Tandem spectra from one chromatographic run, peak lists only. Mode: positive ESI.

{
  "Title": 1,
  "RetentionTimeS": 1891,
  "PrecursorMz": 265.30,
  "moz": [126.965, 155.085, 169.098, 183.117, 193.097, 197.133, 207.114, 207.118, 211.111, 223.148, 225.159, 225.163, 239.177, 249.161],
  "i": [58, 58, 55, 48, 50, 43, 47, 55, 42, 89, 45, 49, 45, 100]
}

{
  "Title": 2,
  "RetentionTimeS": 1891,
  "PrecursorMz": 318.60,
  "moz": [60.081, 80.022, 115.960, 312.357, 312.364, 313.360, 313.368, 313.373, 313.378, 315.217, 315.227, 315.232, 316.227, 316.232],
  "i": [9, 8, 6, 100, 71, 19, 15, 12, 5, 10, 30, 24, 5, 8]
}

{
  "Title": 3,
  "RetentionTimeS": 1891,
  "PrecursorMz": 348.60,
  "moz": [126.966, 156.979, 158.990, 170.991, 170.997, 184.985, 257.099, 257.103, 270.131, 270.136, 270.140, 271.143, 271.150, 334.216],
  "i": [36, 31, 31, 32, 32, 32, 37, 45, 40, 61, 100, 36, 43, 36]
}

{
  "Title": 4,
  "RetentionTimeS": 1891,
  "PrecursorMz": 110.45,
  "moz": [57.935, 58.064, 59.073, 59.929, 61.927, 62.929, 64.927, 65.036, 72.937, 77.037, 79.053, 83.936, 91.053, 98.961],
  "i": [100, 7, 4, 34, 3, 20, 5, 3, 3, 6, 3, 4, 7, 9]
}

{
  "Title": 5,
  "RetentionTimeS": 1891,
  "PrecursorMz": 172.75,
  "moz": [62.927, 91.053, 105.069, 115.052, 119.083, 128.062, 129.068, 131.083, 141.067, 142.075, 143.085, 144.091, 145.098, 157.098],
  "i": [14, 18, 17, 18, 13, 63, 31, 18, 13, 17, 100, 13, 17, 14]
}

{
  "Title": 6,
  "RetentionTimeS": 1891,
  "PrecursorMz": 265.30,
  "moz": [115.962, 126.964, 155.081, 155.086, 169.098, 181.097, 183.115, 195.116, 207.114, 223.146, 225.163, 239.175, 249.163, 256.300],
  "i": [59, 51, 53, 54, 69, 61, 53, 48, 42, 100, 42, 52, 84, 44]
}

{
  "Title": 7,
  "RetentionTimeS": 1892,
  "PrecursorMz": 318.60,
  "moz": [60.078, 60.082, 312.359, 312.377, 313.358, 313.365, 313.370, 315.217, 315.227, 315.232, 315.242, 316.229, 316.234, 316.242],
  "i": [13, 8, 100, 25, 18, 21, 19, 29, 42, 39, 8, 11, 12, 6]
}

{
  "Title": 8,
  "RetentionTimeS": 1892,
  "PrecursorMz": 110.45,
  "moz": [57.933, 58.064, 59.072, 59.929, 61.927, 62.927, 64.925, 65.036, 72.935, 77.038, 79.053, 91.053, 98.959, 103.954],
  "i": [100, 8, 4, 37, 3, 18, 4, 4, 3, 6, 3, 6, 8, 3]
}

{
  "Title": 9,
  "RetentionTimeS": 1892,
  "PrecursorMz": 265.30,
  "moz": [57.069, 115.963, 159.112, 169.096, 169.100, 173.131, 183.115, 193.097, 201.163, 223.143, 223.150, 249.163, 257.220, 257.225],
  "i": [67, 100, 69, 64, 83, 70, 65, 66, 64, 79, 73, 93, 77, 67]
}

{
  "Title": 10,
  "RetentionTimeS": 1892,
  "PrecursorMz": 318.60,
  "moz": [60.079, 80.021, 80.024, 176.116, 312.357, 312.367, 312.372, 313.355, 313.360, 313.365, 313.370, 315.224, 315.232, 315.242],
  "i": [10, 9, 16, 9, 100, 82, 45, 12, 16, 17, 24, 36, 39, 18]
}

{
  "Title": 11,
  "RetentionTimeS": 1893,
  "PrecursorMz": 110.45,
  "moz": [57.933, 58.064, 59.073, 59.929, 61.926, 62.929, 64.927, 65.037, 72.937, 77.038, 83.936, 91.053, 98.961, 100.954],
  "i": [100, 7, 5, 35, 4, 22, 5, 4, 4, 5, 4, 8, 10, 3]
}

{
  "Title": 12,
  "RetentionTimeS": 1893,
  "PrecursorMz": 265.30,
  "moz": [115.960, 115.963, 119.085, 145.098, 159.114, 169.098, 181.101, 183.113, 202.865, 215.885, 223.146, 256.302, 257.222, 257.227],
  "i": [77, 100, 64, 78, 97, 83, 62, 62, 72, 69, 96, 89, 81, 85]
}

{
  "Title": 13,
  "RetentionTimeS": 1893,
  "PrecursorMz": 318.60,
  "moz": [60.078, 60.081, 80.022, 115.960, 206.968, 312.357, 312.362, 313.365, 313.373, 315.214, 315.219, 315.227, 315.239, 316.227],
  "i": [13, 9, 15, 8, 7, 100, 98, 23, 19, 8, 31, 37, 21, 9]
}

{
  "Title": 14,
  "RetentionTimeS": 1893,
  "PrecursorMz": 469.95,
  "moz": [325.175, 326.178, 350.715, 351.712, 352.711, 366.681, 368.667, 368.681, 370.681, 447.294, 447.320, 448.298, 449.294, 449.312],
  "i": [32, 10, 3, 4, 6, 5, 4, 4, 3, 100, 6, 24, 4, 4]
}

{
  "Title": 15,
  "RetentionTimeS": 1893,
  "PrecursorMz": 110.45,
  "moz": [57.933, 58.064, 59.072, 59.929, 61.927, 62.928, 64.927, 65.037, 72.935, 77.037, 79.052, 83.936, 91.052, 98.960],
  "i": [100, 9, 5, 36, 4, 19, 4, 3, 3, 4, 3, 3, 6, 8]
}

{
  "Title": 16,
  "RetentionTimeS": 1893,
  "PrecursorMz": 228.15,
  "moz": [55.054, 57.068, 91.052, 105.067, 115.960, 119.085, 143.083, 155.083, 157.097, 157.100, 169.098, 169.102, 183.115, 225.159],
  "i": [52, 56, 64, 80, 49, 66, 84, 67, 60, 51, 100, 71, 64, 64]
}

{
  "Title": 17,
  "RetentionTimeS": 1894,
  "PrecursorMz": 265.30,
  "moz": [57.068, 81.068, 105.067, 115.962, 119.082, 131.082, 159.114, 173.129, 187.149, 202.867, 215.882, 249.161, 256.298, 257.225],
  "i": [84, 43, 47, 100, 52, 44, 69, 46, 49, 51, 44, 49, 55, 56]
}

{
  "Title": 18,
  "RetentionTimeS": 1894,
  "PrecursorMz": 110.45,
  "moz": [57.934, 58.065, 59.072, 59.929, 61.926, 62.929, 64.927, 65.036, 72.935, 77.037, 83.936, 91.052, 98.960, 100.954],
  "i": [100, 7, 4, 36, 3, 18, 4, 3, 3, 3, 4, 6, 8, 3]
}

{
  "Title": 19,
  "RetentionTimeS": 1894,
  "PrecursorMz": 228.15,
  "moz": [55.053, 77.037, 91.052, 93.067, 93.068, 105.067, 115.960, 115.963, 119.085, 129.068, 143.083, 157.097, 169.100, 202.867],
  "i": [65, 62, 80, 63, 63, 100, 60, 77, 59, 55, 70, 59, 76, 63]
}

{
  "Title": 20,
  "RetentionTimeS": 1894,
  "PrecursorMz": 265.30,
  "moz": [115.960, 115.963, 117.957, 119.082, 133.099, 145.100, 159.113, 161.131, 173.131, 202.865, 202.869, 215.887, 256.298, 257.225],
  "i": [100, 94, 52, 51, 52, 48, 61, 48, 58, 74, 52, 51, 59, 57]
}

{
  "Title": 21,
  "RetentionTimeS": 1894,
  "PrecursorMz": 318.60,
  "moz": [60.081, 80.024, 312.360, 312.370, 312.384, 313.350, 313.360, 313.365, 313.370, 315.219, 315.224, 315.232, 315.239, 316.227],
  "i": [11, 10, 100, 45, 11, 7, 17, 17, 20, 12, 29, 25, 8, 7]
}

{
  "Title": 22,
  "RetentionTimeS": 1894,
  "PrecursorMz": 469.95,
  "moz": [325.177, 326.170, 350.718, 351.710, 352.711, 353.711, 354.715, 364.686, 366.689, 368.673, 369.679, 370.676, 447.297, 448.301],
  "i": [32, 9, 10, 15, 26, 9, 9, 12, 19, 15, 7, 11, 100, 32]
}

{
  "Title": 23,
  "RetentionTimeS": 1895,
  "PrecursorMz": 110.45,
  "moz": [57.934, 58.064, 59.072, 59.929, 61.927, 62.928, 64.925, 65.038, 72.937, 77.037, 83.936, 91.053, 98.961, 100.955],
  "i": [100, 8, 5, 38, 3, 19, 4, 3, 3, 3, 4, 4, 9, 4]
}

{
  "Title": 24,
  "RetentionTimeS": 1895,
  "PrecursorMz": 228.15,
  "moz": [55.053, 57.069, 77.038, 79.053, 91.052, 91.055, 93.068, 105.067, 105.070, 115.962, 119.083, 143.083, 169.100, 202.867],
  "i": [92, 93, 80, 91, 75, 74, 73, 89, 81, 99, 100, 93, 72, 73]
}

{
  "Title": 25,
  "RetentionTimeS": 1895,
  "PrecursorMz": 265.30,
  "moz": [57.068, 57.071, 107.084, 115.962, 117.960, 121.099, 202.867, 202.871, 206.969, 215.885, 256.298, 256.305, 257.223, 257.227],
  "i": [64, 50, 47, 100, 52, 49, 59, 41, 55, 61, 98, 48, 56, 54]
}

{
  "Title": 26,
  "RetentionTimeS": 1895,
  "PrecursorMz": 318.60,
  "moz": [57.070, 60.078, 60.082, 80.024, 206.969, 215.023, 219.986, 312.360, 313.358, 313.365, 313.373, 315.227, 316.222, 316.232],
  "i": [9, 11, 12, 11, 15, 14, 13, 100, 20, 30, 17, 27, 8, 11]
}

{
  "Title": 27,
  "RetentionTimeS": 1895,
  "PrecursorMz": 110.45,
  "moz": [57.935, 58.064, 59.072, 59.929, 61.927, 62.929, 64.925, 65.037, 72.935, 77.038, 83.937, 91.053, 98.961, 100.955],
  "i": [100, 8, 4, 38, 3, 18, 4, 3, 3, 4, 4, 5, 7, 3]
}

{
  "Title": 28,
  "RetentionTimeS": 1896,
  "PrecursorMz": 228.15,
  "moz": [55.054, 57.068, 77.039, 79.051, 81.069, 91.053, 105.067, 115.962, 115.965, 119.083, 143.083, 145.098, 157.100, 202.867],
  "i": [69, 88, 77, 67, 67, 100, 79, 99, 79, 81, 92, 72, 72, 73]
}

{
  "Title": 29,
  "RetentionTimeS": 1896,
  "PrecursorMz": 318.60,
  "moz": [60.081, 115.962, 206.966, 206.975, 312.359, 312.377, 313.360, 313.368, 313.378, 315.217, 315.222, 315.227, 315.232, 316.227],
  "i": [9, 10, 17, 11, 100, 16, 22, 19, 9, 18, 33, 21, 17, 9]
}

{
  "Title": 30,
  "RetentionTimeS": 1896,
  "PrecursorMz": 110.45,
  "moz": [57.933, 58.064, 59.072, 59.929, 61.926, 62.929, 64.927, 65.037, 72.937, 77.037, 83.936, 91.052, 98.960, 100.955],
  "i": [100, 10, 5, 43, 4, 22, 5, 3, 4, 4, 4, 5, 7, 4]
}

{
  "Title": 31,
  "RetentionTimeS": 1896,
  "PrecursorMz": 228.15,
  "moz": [55.053, 57.067, 57.069, 77.036, 77.038, 91.052, 105.066, 105.069, 115.960, 129.066, 143.083, 157.100, 178.974, 202.867],
  "i": [84, 77, 90, 76, 84, 98, 71, 82, 90, 71, 100, 78, 71, 81]
}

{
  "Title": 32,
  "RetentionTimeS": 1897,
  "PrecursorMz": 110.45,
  "moz": [57.934, 58.064, 59.073, 59.929, 61.926, 62.929, 64.925, 72.937, 74.936, 77.037, 83.936, 91.053, 98.961, 100.955],
  "i": [100, 9, 4, 37, 3, 19, 4, 3, 2, 2, 3, 3, 7, 3]
}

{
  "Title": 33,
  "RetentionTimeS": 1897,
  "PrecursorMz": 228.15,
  "moz": [55.054, 57.068, 77.037, 91.052, 91.055, 105.067, 115.963, 119.082, 119.085, 143.080, 143.083, 178.972, 202.865, 206.967],
  "i": [63, 75, 100, 65, 67, 62, 76, 60, 60, 61, 75, 90, 64, 58]
}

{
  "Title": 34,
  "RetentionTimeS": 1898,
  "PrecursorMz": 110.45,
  "moz": [57.935, 58.064, 59.072, 59.929, 61.926, 62.929, 64.925, 72.935, 77.037, 83.937, 91.053, 98.961, 100.954, 103.954],
  "i": [100, 9, 5, 39, 4, 19, 4, 4, 2, 4, 4, 8, 3, 2]
}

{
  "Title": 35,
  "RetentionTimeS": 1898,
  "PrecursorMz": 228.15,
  "moz": [55.052, 55.054, 77.037, 79.053, 91.051, 115.959, 115.962, 119.083, 122.971, 143.083, 150.978, 178.970, 178.974, 206.967],
  "i": [66, 73, 65, 65, 58, 64, 100, 71, 57, 68, 60, 64, 63, 69]
}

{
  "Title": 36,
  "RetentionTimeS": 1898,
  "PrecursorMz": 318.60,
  "moz": [206.967, 206.973, 208.961, 208.965, 219.982, 219.986, 312.347, 312.359, 312.372, 312.377, 313.358, 313.365, 315.222, 315.227],
  "i": [55, 33, 17, 30, 20, 30, 23, 100, 30, 26, 15, 22, 20, 25]
}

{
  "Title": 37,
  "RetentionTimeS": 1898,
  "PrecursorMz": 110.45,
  "moz": [57.935, 58.064, 59.072, 59.929, 61.926, 62.928, 64.925, 72.937, 77.037, 83.937, 91.053, 98.961, 100.957, 103.954],
  "i": [100, 9, 5, 36, 3, 19, 5, 5, 3, 4, 4, 8, 3, 3]
}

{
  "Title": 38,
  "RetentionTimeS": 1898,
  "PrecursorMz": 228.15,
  "moz": [55.053, 57.069, 91.052, 93.067, 105.067, 115.963, 119.083, 122.972, 143.081, 150.979, 178.970, 178.974, 206.967, 206.971],
  "i": [77, 70, 64, 69, 67, 100, 59, 58, 78, 68, 63, 73, 66, 73]
}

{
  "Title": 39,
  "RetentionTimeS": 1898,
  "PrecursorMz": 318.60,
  "moz": [60.078, 60.081, 206.967, 206.971, 208.957, 208.963, 219.980, 219.990, 312.362, 313.355, 313.360, 313.368, 315.227, 315.232],
  "i": [13, 10, 43, 34, 11, 22, 9, 21, 100, 18, 21, 17, 19, 15]
}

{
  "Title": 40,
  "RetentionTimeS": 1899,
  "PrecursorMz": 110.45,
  "moz": [57.934, 58.064, 59.072, 59.929, 61.926, 62.928, 64.925, 72.937, 77.037, 83.937, 91.052, 98.960, 100.955, 103.955],
  "i": [100, 8, 4, 36, 4, 18, 4, 3, 3, 3, 3, 8, 3, 3]
}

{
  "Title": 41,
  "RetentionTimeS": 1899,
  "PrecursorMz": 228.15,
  "moz": [55.053, 57.069, 77.037, 91.053, 93.068, 105.067, 115.963, 122.972, 143.081, 150.974, 150.979, 178.972, 206.967, 206.971],
  "i": [56, 52, 51, 59, 51, 61, 59, 75, 53, 52, 55, 100, 78, 70]
}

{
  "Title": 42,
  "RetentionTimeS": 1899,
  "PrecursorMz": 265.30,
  "moz": [115.962, 115.965, 117.955, 150.978, 178.970, 178.974, 202.867, 206.967, 215.887, 219.988, 255.171, 255.180, 256.296, 256.302],
  "i": [46, 40, 20, 21, 30, 62, 21, 100, 19, 20, 31, 19, 29, 21]
}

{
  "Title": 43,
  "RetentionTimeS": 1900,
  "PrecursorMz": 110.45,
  "moz": [57.934, 58.064, 59.072, 59.929, 61.926, 62.928, 64.925, 72.935, 74.937, 77.038, 83.936, 91.053, 98.960, 100.954],
  "i": [100, 8, 4, 35, 3, 19, 5, 4, 2, 2, 4, 3, 7, 3]
}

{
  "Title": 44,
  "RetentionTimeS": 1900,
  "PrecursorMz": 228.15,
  "moz": [55.053, 57.068, 77.037, 105.069, 115.963, 119.083, 122.971, 122.974, 143.083, 157.097, 178.970, 178.976, 206.965, 206.969],
  "i": [63, 83, 67, 63, 100, 79, 83, 67, 62, 70, 70, 69, 88, 77]
}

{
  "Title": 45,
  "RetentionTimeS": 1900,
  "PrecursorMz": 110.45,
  "moz": [55.934, 57.934, 58.064, 59.073, 59.929, 61.926, 62.928, 64.925, 72.935, 77.038, 83.936, 91.053, 98.961, 100.954],
  "i": [2, 100, 7, 3, 37, 4, 20, 4, 4, 3, 4, 3, 7, 3]
}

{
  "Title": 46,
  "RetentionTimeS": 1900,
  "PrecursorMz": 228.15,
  "moz": [55.054, 57.069, 77.038, 93.068, 105.067, 115.962, 115.965, 119.085, 143.085, 150.978, 178.970, 178.976, 202.865, 206.969],
  "i": [54, 93, 59, 57, 64, 100, 64, 64, 58, 60, 55, 68, 77, 81]
}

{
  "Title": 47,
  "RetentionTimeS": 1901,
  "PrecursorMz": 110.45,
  "moz": [57.935, 58.064, 59.073, 59.929, 61.927, 62.927, 64.927, 72.937, 74.937, 77.038, 83.936, 91.053, 98.961, 100.955],
  "i": [100, 8, 4, 35, 3, 19, 4, 3, 3, 3, 4, 3, 9, 4]
}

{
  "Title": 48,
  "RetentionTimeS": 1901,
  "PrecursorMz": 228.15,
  "moz": [55.052, 57.068, 74.934, 74.937, 77.037, 91.051, 93.068, 105.067, 115.960, 129.068, 143.085, 157.100, 178.970, 202.865],
  "i": [59, 77, 54, 53, 66, 62, 70, 63, 100, 57, 70, 64, 61, 64]
}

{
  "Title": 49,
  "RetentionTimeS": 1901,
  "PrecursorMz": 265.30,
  "moz": [115.959, 115.962, 157.098, 206.966, 206.972, 212.151, 212.157, 225.125, 240.147, 240.158, 255.162, 255.173, 256.172, 256.179],
  "i": [16, 19, 20, 35, 24, 18, 22, 35, 37, 12, 21, 100, 20, 23]
}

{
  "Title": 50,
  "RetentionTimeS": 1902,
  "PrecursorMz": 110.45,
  "moz": [57.935, 58.064, 59.072, 59.929, 61.927, 62.929, 64.925, 72.935, 77.037, 83.936, 91.052, 98.961, 100.955, 103.954],
  "i": [100, 11, 6, 38, 3, 21, 5, 3, 3, 4, 2, 7, 3, 2]
}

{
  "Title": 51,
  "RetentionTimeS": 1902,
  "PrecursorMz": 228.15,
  "moz": [55.054, 57.068, 57.070, 74.937, 77.038, 93.067, 105.066, 115.963, 119.085, 143.083, 157.098, 191.000, 202.869, 207.029],
  "i": [73, 92, 100, 63, 77, 73, 63, 81, 73, 59, 68, 78, 62, 84]
}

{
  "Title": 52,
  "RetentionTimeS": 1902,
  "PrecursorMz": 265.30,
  "moz": [115.962, 157.098, 157.102, 185.098, 197.129, 197.133, 206.966, 206.970, 212.155, 225.123, 227.178, 240.151, 255.173, 256.174],
  "i": [8, 13, 11, 7, 7, 8, 8, 9, 14, 28, 7, 30, 100, 16]
}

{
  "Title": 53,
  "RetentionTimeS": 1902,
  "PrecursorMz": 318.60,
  "moz": [105.067, 178.972, 206.964, 206.968, 208.961, 208.967, 219.986, 312.359, 312.372, 313.350, 313.358, 315.217, 315.222, 315.229],
  "i": [9, 8, 24, 27, 14, 13, 12, 100, 32, 13, 16, 9, 17, 19]
}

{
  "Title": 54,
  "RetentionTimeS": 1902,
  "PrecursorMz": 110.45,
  "moz": [57.933, 58.064, 59.072, 59.929, 61.926, 62.928, 64.925, 72.935, 77.037, 77.039, 83.936, 91.052, 98.960, 100.954],
  "i": [100, 8, 4, 33, 3, 17, 4, 3, 3, 2, 3, 2, 8, 3]
}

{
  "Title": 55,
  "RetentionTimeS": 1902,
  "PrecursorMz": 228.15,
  "moz": [55.054, 57.068, 57.070, 77.037, 81.069, 91.053, 93.068, 115.962, 119.083, 143.081, 190.998, 202.865, 207.029, 207.033],
  "i": [59, 94, 79, 81, 62, 79, 61, 96, 61, 61, 95, 65, 100, 83]
}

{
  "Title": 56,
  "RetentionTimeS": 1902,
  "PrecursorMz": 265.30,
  "moz": [115.963, 157.098, 185.094, 197.129, 197.135, 206.968, 212.153, 212.157, 225.126, 227.178, 240.151, 241.153, 255.173, 256.174],
  "i": [4, 12, 8, 8, 6, 5, 14, 14, 25, 6, 23, 4, 100, 16]
}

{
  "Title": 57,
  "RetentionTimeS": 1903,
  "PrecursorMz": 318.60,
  "moz": [57.069, 60.078, 206.962, 206.966, 206.973, 208.963, 219.984, 312.359, 312.364, 312.377, 313.358, 313.365, 315.229, 315.234],
  "i": [13, 12, 26, 42, 14, 14, 12, 100, 89, 15, 23, 35, 27, 14]
}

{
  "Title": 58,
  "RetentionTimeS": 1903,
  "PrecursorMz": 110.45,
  "moz": [57.935, 58.064, 59.072, 59.929, 61.926, 62.929, 64.925, 72.937, 77.037, 83.936, 91.051, 91.053, 98.961, 100.955],
  "i": [100, 9, 4, 35, 3, 20, 5, 3, 4, 4, 3, 3, 9, 3]
}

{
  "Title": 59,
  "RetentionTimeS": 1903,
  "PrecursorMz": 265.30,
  "moz": [129.068, 157.100, 185.096, 197.131, 212.155, 225.126, 226.129, 227.176, 227.180, 240.149, 241.151, 241.155, 255.173, 256.174],
  "i": [4, 12, 6, 8, 13, 27, 4, 5, 5, 25, 4, 4, 100, 16]
}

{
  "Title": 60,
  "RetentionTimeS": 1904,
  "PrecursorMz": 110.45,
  "moz": [55.933, 57.934, 58.064, 59.072, 59.929, 61.927, 62.928, 64.927, 67.934, 72.935, 77.037, 83.936, 98.961, 100.955],
  "i": [2, 100, 7, 4, 35, 4, 19, 4, 2, 4, 2, 4, 9, 3]
}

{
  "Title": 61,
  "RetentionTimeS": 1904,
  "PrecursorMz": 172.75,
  "moz": [55.052, 57.069, 57.932, 62.929, 64.927, 79.052, 91.052, 98.960, 105.067, 107.048, 126.965, 126.968, 129.068, 135.041],
  "i": [24, 26, 26, 100, 58, 24, 42, 36, 35, 25, 39, 37, 24, 28]
}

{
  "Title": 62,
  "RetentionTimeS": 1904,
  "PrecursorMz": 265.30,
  "moz": [157.098, 185.092, 185.096, 197.127, 197.131, 212.153, 213.158, 225.126, 227.178, 227.182, 240.149, 241.153, 255.173, 256.177],
  "i": [11, 5, 7, 5, 8, 12, 4, 22, 5, 4, 26, 4, 100, 16]
}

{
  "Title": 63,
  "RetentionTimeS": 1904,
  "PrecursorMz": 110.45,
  "moz": [57.935, 58.064, 59.072, 59.929, 61.926, 62.928, 64.927, 72.935, 77.037, 83.937, 91.053, 98.960, 100.955, 103.954],
  "i": [100, 9, 5, 39, 4, 22, 4, 3, 3, 4, 3, 9, 3, 3]
}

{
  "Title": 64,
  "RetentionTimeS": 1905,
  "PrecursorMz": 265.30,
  "moz": [129.068, 157.100, 185.094, 197.129, 212.153, 225.126, 225.136, 226.129, 227.178, 240.149, 241.151, 241.155, 255.173, 256.177],
  "i": [4, 11, 5, 8, 14, 26, 4, 3, 6, 24, 4, 3, 100, 16]
}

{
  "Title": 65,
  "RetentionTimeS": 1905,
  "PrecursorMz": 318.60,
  "moz": [57.068, 60.081, 206.971, 312.352, 312.360, 312.365, 312.370, 312.374, 313.360, 313.373, 315.222, 315.227, 315.232, 315.237],
  "i": [10, 13, 18, 28, 100, 72, 50, 21, 19, 13, 12, 13, 15, 11]
}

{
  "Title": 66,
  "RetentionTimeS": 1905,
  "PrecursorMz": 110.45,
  "moz": [57.933, 58.064, 59.073, 59.929, 61.927, 62.929, 64.925, 72.937, 77.038, 83.936, 91.053, 98.961, 100.955, 103.954],
  "i": [100, 9, 4, 39, 4, 22, 5, 4, 3, 4, 3, 9, 3, 3]
}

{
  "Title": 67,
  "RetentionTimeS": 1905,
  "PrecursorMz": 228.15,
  "moz": [57.069, 74.937, 77.036, 91.055, 105.066, 115.962, 115.965, 119.085, 190.996, 191.000, 202.867, 207.029, 207.033, 207.037],
  "i": [100, 55, 66, 68, 70, 86, 63, 56, 71, 78, 62, 88, 79, 61]
}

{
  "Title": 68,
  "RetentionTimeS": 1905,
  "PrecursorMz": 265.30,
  "moz": [129.068, 157.100, 185.094, 185.098, 197.129, 212.155, 225.126, 226.131, 227.178, 240.147, 240.151, 241.151, 255.173, 256.176],
  "i": [4, 10, 7, 4, 6, 15, 25, 4, 5, 22, 23, 4, 100, 19]
}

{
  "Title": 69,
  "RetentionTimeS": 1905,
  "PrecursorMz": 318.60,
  "moz": [57.067, 57.069, 60.079, 60.082, 115.960, 206.962, 206.966, 219.990, 312.354, 312.362, 313.365, 313.375, 315.217, 315.224],
  "i": [11, 9, 12, 8, 9, 15, 13, 8, 70, 100, 25, 11, 9, 17]
}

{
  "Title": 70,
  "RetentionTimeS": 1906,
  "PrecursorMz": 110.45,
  "moz": [57.935, 58.064, 59.072, 59.929, 61.925, 61.927, 62.928, 64.925, 72.937, 77.038, 83.936, 91.052, 98.960, 100.955],
  "i": [100, 8, 5, 39, 3, 3, 21, 4, 3, 3, 3, 3, 7, 3]
}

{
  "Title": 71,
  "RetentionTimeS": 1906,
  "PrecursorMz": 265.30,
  "moz": [115.962, 129.068, 157.100, 185.092, 185.096, 197.131, 212.155, 225.128, 226.129, 227.180, 240.149, 241.155, 255.173, 256.176],
  "i": [4, 5, 15, 7, 5, 8, 14, 25, 4, 6, 24, 5, 100, 15]
}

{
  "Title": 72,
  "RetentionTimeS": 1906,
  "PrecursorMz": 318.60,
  "moz": [178.972, 206.964, 206.968, 280.953, 312.359, 313.358, 313.363, 313.368, 313.375, 315.217, 315.222, 315.227, 315.234, 316.230],
  "i": [9, 11, 12, 8, 100, 18, 21, 22, 10, 9, 14, 21, 10, 8]
}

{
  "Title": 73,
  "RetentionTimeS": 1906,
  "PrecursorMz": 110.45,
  "moz": [57.935, 58.064, 59.072, 59.929, 61.926, 62.927, 64.927, 72.935, 74.937, 77.037, 83.936, 91.055, 98.961, 100.955],
  "i": [100, 7, 4, 42, 3, 19, 4, 3, 3, 3, 4, 3, 9, 4]
}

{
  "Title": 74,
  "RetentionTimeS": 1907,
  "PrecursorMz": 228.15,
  "moz": [55.054, 57.069, 74.936, 77.037, 79.052, 91.051, 91.055, 93.067, 105.064, 115.960, 119.082, 190.998, 202.867, 207.031],
  "i": [100, 85, 75, 68, 58, 64, 62, 57, 65, 77, 60, 59, 84, 78]
}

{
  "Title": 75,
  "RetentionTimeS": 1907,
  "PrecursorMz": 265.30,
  "moz": [129.067, 157.096, 157.102, 185.092, 197.127, 197.131, 212.153, 225.127, 227.180, 240.151, 241.155, 255.173, 256.174, 256.178],
  "i": [4, 10, 11, 6, 7, 9, 15, 25, 6, 26, 5, 100, 13, 14]
}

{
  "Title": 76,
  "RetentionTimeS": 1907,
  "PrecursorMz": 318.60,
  "moz": [60.077, 60.079, 119.083, 145.097, 164.871, 206.964, 206.968, 208.965, 312.352, 312.362, 313.350, 313.357, 313.365, 315.232],
  "i": [11, 12, 9, 9, 14, 13, 16, 9, 62, 100, 10, 14, 23, 23]
}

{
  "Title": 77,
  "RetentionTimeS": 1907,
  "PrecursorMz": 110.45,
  "moz": [57.935, 58.064, 59.072, 59.929, 61.926, 62.927, 64.925, 72.935, 77.037, 83.937, 91.052, 98.961, 100.954, 100.957],
  "i": [100, 10, 5, 37, 4, 22, 6, 4, 3, 4, 3, 8, 3, 3]
}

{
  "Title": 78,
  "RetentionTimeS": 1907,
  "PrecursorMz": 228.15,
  "moz": [55.052, 57.069, 77.035, 79.053, 91.053, 93.067, 93.070, 105.067, 115.959, 115.962, 119.083, 129.067, 202.867, 207.031],
  "i": [66, 100, 93, 66, 72, 68, 93, 71, 59, 89, 74, 57, 55, 60]
}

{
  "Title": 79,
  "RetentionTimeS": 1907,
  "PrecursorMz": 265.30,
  "moz": [115.963, 157.098, 157.105, 185.092, 185.096, 197.129, 212.153, 225.125, 227.175, 240.149, 241.155, 255.173, 256.176, 256.298],
  "i": [6, 15, 6, 6, 7, 9, 19, 27, 7, 26, 6, 100, 16, 5]
}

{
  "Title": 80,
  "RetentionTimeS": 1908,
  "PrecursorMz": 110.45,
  "moz": [57.934, 58.064, 59.072, 59.929, 61.926, 62.928, 64.927, 65.038, 74.937, 77.037, 83.937, 91.053, 98.961, 100.955],
  "i": [100, 9, 6, 36, 3, 21, 5, 3, 3, 3, 4, 3, 7, 3]
}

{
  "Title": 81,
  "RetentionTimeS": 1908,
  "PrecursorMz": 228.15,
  "moz": [55.052, 55.054, 57.068, 74.936, 77.037, 79.051, 91.055, 93.067, 105.067, 115.959, 115.962, 119.085, 202.865, 207.027],
  "i": [69, 69, 100, 65, 90, 62, 61, 73, 84, 63, 97, 86, 61, 68]
}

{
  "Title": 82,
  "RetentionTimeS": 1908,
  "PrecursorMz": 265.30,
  "moz": [115.962, 157.097, 157.104, 185.096, 197.129, 197.133, 202.867, 212.153, 225.123, 227.178, 240.147, 255.171, 256.176, 256.183],
  "i": [14, 17, 8, 8, 12, 10, 8, 14, 27, 10, 32, 100, 18, 11]
}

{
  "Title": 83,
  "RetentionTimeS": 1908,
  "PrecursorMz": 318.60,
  "moz": [60.081, 95.084, 206.971, 311.194, 312.359, 312.374, 313.360, 313.365, 313.370, 315.214, 315.222, 315.227, 315.234, 315.239],
  "i": [16, 12, 12, 13, 100, 29, 29, 24, 33, 15, 33, 50, 39, 18]
}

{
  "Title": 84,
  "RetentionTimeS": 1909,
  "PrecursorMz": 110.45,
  "moz": [57.934, 58.064, 59.072, 59.929, 61.927, 62.928, 64.925, 72.935, 74.937, 77.037, 83.936, 91.052, 98.960, 100.954],
  "i": [100, 8, 5, 39, 3, 19, 4, 3, 3, 4, 4, 3, 8, 3]
}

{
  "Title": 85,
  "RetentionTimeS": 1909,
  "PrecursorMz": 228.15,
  "moz": [55.053, 57.068, 74.936, 77.038, 91.052, 91.055, 93.068, 105.067, 105.070, 107.048, 115.962, 119.083, 202.865, 202.869],
  "i": [80, 75, 62, 68, 73, 53, 48, 75, 58, 56, 100, 52, 58, 64]
}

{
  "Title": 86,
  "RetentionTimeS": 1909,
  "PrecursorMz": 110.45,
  "moz": [57.933, 58.064, 59.073, 59.929, 61.926, 62.929, 64.925, 72.937, 74.937, 77.037, 83.937, 91.055, 98.959, 100.955],
  "i": [100, 9, 5, 38, 4, 20, 5, 3, 2, 3, 4, 3, 9, 3]
}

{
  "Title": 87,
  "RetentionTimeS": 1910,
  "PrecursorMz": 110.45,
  "moz": [55.934, 57.933, 58.064, 59.072, 59.929, 61.926, 62.929, 64.925, 72.935, 77.037, 83.937, 91.052, 98.959, 100.955],
  "i": [3, 100, 7, 5, 42, 3, 18, 4, 3, 4, 4, 3, 8, 3]
}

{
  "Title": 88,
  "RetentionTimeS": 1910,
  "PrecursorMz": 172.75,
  "moz": [55.052, 57.069, 57.935, 62.929, 64.925, 83.928, 91.053, 98.959, 105.069, 115.050, 115.053, 117.066, 126.964, 128.060],
  "i": [20, 26, 22, 100, 51, 21, 43, 26, 26, 28, 33, 22, 40, 20]
}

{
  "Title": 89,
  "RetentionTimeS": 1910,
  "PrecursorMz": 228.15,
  "moz": [55.053, 57.068, 74.937, 77.037, 77.039, 79.053, 91.052, 93.068, 105.067, 115.959, 119.083, 131.083, 202.865, 202.869],
  "i": [96, 69, 71, 71, 68, 75, 79, 99, 100, 98, 87, 61, 77, 75]
}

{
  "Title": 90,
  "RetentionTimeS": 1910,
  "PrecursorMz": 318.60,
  "moz": [60.078, 152.058, 312.357, 312.362, 312.374, 313.353, 313.362, 313.367, 313.372, 315.212, 315.217, 315.227, 315.234, 316.232],
  "i": [17, 9, 74, 100, 39, 11, 24, 12, 14, 10, 13, 27, 23, 19]
}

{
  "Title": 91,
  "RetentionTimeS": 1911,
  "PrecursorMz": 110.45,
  "moz": [57.933, 58.064, 59.071, 59.073, 59.929, 61.927, 62.928, 64.925, 72.937, 77.038, 83.936, 91.053, 98.959, 100.955],
  "i": [100, 8, 4, 4, 40, 3, 21, 4, 3, 4, 4, 3, 9, 3]
}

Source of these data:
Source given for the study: Water
Study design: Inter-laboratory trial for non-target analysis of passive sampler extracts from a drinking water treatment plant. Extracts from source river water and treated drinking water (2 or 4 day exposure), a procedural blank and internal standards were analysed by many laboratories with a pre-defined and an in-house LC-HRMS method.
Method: in-house method, reversed-phase LC-HRMS
Material: drinking water passive sampler extract
Repository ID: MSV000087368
